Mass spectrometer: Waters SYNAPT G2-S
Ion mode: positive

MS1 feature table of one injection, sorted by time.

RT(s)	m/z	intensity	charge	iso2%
844	175.093	2.0e3	-	-
844	134.065	1.7e3	-	-
844	178.105	1.5e3	-	-
844	176.099	6.1e2	-	-
844	123.061	5.1e2	-	-
846	176.089	1.3e3	-	-
846	696.677	7.7e2	1	-
846	113.065	6.5e2	-	-
846	193.105	5.4e2	-	-
846	203.100	4.9e2	-	-
848	109.070	1.5e3	-	-
848	217.117	8.9e2	-	-
848	125.076	7.9e2	-	-
848	200.142	7.6e2	-	-
848	703.576	5.6e2	-	-
848	208.153	5.0e2	-	-
848	325.277	5.0e2	-	-
850	112.081	3.1e3	-	-
850	733.569	7.6e2	-	-
850	98.065	6.0e2	-	-
850	137.088	5.0e2	-	-
850	162.073	4.7e2	-	-
852	173.077	6.8e2	-	-
852	747.585	5.1e2	-	-
855	705.534	1.1e3	-	-
855	666.666	9.2e2	1	-
855	761.607	7.3e2	-	-
855	182.186	6.7e2	-	-
855	691.518	6.7e2	-	-
857	719.551	1.3e3	-	-
857	227.102	4.7e2	-	-
859	705.540	8.6e2	-	-
859	840.331	6.7e2	1	-
859	228.267	5.5e2	-	-
859	717.539	4.8e2	-	-
860	505.198	1.1e3	1	-
860	435.378	5.8e2	-	-
861	391.349	1.2e3	-	-
861	369.302	7.7e2	-	-
861	413.333	7.4e2	-	-
861	473.317	7.0e2	-	-
861	635.513	7.0e2	2	-
861	122.918	6.5e2	-	-
862	947.778	1.0e3	1	39
862	385.277	7.8e2	-	-
862	734.573	4.7e2	-	-
863	720.556	6.9e2	1	-
863	706.543	5.0e2	-	-
863	258.899	4.7e2	-	-
864	144.977	7.2e2	-	-
864	523.613	7.1e2	-	-
864	717.530	5.5e2	-	-
864	761.593	5.4e2	1	-
865	839.328	9.3e2	-	-
865	242.925	4.9e2	-	-
867	752.622	2.3e3	1	10
867	522.614	2.0e3	1	-
867	723.081	5.4e2	-	-
867	693.557	5.3e2	2	-
872	338.346	2.3e3	1	-
874	122.958	8.1e2	-	-
874	87.998	6.4e2	-	-
875	98.955	2.0e4	-	-
875	139.983	1.3e4	-	-
875	100.950	7.4e3	1	11
875	141.978	4.6e3	1	16
875	453.797	3.8e3	-	-
875	124.958	3.1e3	-	-
875	198.937	2.1e3	-	-
875	115.958	1.9e3	-	-
875	90.500	1.9e3	-	-
875	165.987	1.5e3	-	-
875	99.963	1.5e3	-	-
875	143.954	1.2e3	-	-
875	140.990	1.2e3	-	-
875	126.954	9.6e2	-	-
875	91.498	8.9e2	-	-
875	99.506	8.4e2	-	-
875	69.987	8.3e2	-	-
875	78.992	8.0e2	-	-
875	101.958	6.8e2	-	-
875	117.954	6.0e2	-	-
875	110.002	5.3e2	-	-
875	138.975	5.0e2	-	-
877	214.915	2.4e4	-	-
877	84.953	1.6e4	-	-
877	232.889	4.2e3	-	-
877	230.888	3.1e3	-	-
877	125.981	3.1e3	-	-
877	184.881	1.5e3	-	-
877	234.883	1.4e3	-	-
877	186.999	7.6e2	-	-
877	97.985	7.2e2	-	-
877	143.991	5.3e2	-	-
877	156.885	5.2e2	-	-
877	167.982	4.7e2	-	-
882	125.958	5.0e2	-	-
892	142.971	1.2e3	-	-
892	131.924	6.0e2	-	-
894	101.943	1.0e3	-	-
